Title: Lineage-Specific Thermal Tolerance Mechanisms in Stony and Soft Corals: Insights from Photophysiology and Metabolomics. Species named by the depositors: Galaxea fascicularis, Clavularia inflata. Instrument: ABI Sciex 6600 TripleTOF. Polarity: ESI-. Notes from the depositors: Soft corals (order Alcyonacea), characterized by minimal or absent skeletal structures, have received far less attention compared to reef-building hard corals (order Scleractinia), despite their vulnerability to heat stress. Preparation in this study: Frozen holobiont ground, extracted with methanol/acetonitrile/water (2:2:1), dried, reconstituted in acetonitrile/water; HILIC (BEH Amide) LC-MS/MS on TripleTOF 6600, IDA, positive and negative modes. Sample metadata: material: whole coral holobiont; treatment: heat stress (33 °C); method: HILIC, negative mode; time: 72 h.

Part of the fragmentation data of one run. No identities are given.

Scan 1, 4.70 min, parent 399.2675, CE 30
286.1829 100
272.9617 88
114.0586 76
225.1731 71
159.0132 15

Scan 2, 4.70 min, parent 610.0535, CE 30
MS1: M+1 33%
456.0204 100
532.0388 54
288.9564 10

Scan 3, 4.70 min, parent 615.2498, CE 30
615.2516 100
583.2193 32

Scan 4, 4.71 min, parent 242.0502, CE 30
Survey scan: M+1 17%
61.9887 100

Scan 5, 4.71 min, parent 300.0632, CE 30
140.0270 100
152.0337 69
59.0161 14
218.0032 9
168.0531 8

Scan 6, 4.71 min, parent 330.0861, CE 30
256.0504 100
154.0047 78

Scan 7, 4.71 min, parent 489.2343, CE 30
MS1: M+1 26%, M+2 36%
341.1030 100
454.1818 63

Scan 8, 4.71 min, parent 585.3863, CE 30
541.3690 100

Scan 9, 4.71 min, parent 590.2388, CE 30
590.2303 100

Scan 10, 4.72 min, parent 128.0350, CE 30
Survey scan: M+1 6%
82.0336 100

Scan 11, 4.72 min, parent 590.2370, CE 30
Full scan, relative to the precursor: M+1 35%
573.1998 100
334.1223 67
193.0672 36
241.0602 16
141.0133 12
148.0435 6

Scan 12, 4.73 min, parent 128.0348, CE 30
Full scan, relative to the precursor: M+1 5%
128.0314 100

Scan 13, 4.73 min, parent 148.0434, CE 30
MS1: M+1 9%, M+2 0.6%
46.9960 100

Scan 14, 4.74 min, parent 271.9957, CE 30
61.9887 100

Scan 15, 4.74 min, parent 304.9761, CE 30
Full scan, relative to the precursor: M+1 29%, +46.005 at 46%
61.9909 100
59.0146 49

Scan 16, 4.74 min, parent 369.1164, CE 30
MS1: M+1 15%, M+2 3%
369.1201 100
249.0740 73
207.0668 47
309.0934 31
125.0316 8
217.0452 8
279.0821 8
189.0648 8
61.9865 6

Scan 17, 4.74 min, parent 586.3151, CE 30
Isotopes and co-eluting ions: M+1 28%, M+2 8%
586.3167 100
542.2915 87

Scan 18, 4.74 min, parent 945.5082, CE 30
945.5391 100
945.4972 11
945.4113 5
945.4739 5

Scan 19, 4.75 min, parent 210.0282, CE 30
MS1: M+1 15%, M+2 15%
59.0146 100
166.0402 28

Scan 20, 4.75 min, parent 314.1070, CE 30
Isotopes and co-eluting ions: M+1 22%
240.0736 100
59.0154 46

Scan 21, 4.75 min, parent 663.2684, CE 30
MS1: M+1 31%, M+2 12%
663.2667 100
504.1868 15
460.1503 10

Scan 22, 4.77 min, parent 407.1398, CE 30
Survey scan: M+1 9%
287.0982 100
116.0313 40
59.0146 24
98.0272 15

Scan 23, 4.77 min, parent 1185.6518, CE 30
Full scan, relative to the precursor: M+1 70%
1185.6681 100
931.4302 12

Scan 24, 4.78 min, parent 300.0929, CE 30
59.0159 100
174.0121 64
218.0003 57
202.0271 27
71.0148 16

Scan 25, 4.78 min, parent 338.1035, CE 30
248.9809 100
158.0456 49
248.9599 8
259.9536 6

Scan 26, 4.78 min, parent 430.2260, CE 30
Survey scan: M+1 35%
386.2090 100
430.2291 55
400.2178 41
61.9878 10
153.0625 5

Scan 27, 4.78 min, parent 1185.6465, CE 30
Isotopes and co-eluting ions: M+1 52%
1185.6478 100
1185.6915 88
1185.6145 43
1185.5753 10

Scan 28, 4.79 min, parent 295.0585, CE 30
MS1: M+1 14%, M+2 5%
295.0580 100
80.9672 17
136.9931 14
197.0907 7
154.0185 3
59.0151 1

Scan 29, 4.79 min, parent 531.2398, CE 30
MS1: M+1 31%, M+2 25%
487.2403 100
531.2369 45
372.1872 37
469.2099 14
457.2319 14

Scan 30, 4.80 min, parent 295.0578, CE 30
295.0605 100
80.9629 12
79.9594 7
158.0435 5
136.9908 5
197.0991 4
154.0169 3
157.0624 2

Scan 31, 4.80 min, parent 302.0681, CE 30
61.9880 100
160.0193 58
61.9948 55
59.0178 35

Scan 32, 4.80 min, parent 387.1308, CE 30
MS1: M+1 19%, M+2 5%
238.0740 100
59.0132 100
46.9958 44

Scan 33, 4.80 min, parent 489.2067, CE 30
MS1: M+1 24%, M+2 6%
489.2076 100
145.0633 12
172.1062 5
184.0595 4
289.1323 4
257.1614 4
251.1459 4
445.2329 3
184.0738 3
263.1128 2
471.1821 2
324.9358 1
155.0832 1

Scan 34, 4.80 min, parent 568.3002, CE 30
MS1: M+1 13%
568.3047 100

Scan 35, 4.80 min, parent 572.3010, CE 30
528.2714 100
542.3599 45
485.2689 43
511.2434 22

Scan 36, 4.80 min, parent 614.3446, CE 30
570.3267 100
614.3535 42
596.3357 29
570.2913 17
148.0428 6

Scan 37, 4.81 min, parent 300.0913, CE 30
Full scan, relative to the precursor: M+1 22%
59.0208 100
59.0133 50
71.0140 41

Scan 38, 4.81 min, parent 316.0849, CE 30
61.9893 100

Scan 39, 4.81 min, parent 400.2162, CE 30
153.0158 100

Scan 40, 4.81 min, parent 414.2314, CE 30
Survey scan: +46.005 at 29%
414.2251 100
